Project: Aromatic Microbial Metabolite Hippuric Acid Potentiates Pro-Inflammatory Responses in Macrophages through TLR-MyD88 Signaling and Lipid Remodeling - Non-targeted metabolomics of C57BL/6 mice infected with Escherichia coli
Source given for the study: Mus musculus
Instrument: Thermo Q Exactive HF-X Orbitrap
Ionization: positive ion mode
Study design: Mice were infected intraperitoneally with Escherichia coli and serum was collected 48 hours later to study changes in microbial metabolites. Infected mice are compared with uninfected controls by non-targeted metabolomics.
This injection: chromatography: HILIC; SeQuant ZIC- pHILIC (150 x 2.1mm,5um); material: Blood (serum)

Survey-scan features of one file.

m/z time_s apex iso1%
484.8277 949 5.1e5 -
506.8096 949 2.3e5 -
185.1277 949 1.8e5 -
630.8104 949 1.7e5 -
568.8100 949 1.7e5 -
652.7923 949 1.2e5 -
62.9820 951 4.8e6 -
600.8295 951 1.4e5 -
622.8109 951 1.3e5 -
105.0426 952 2.2e6 -
706.7936 952 1.8e5 -
472.8287 952 1.3e5 -
216.0669 953 4.5e5 -
126.0278 953 2.7e5 -
256.1911 953 1.8e5 -
647.8390 953 1.6e5 -
146.1656 953 1.5e5 -
114.0940 953 1.3e5 -
219.1960 953 1.3e5 -
234.0775 955 4.8e6 -
128.9410 955 2.5e5 -
144.0635 955 1.6e5 -
212.9363 956 3.1e6 -
135.0808 956 2.0e5 -
371.1018 956 1.5e5 -
261.9621 957 4.9e5 -
256.0594 957 3.9e5 -
261.1214 957 3.6e5 -
222.9399 957 1.4e5 -
120.9725 958 1.8e5 -
162.9294 958 1.4e5 -
205.1591 958 1.4e5 -
202.9250 959 2.5e5 -
164.9304 959 1.4e5 -
264.8994 960 5.2e6 -
128.9415 960 1.4e6 -
410.8822 960 6.4e5 -
578.8472 960 4.3e5 -
128.9711 960 2.4e5 -
538.8031 960 2.0e5 -
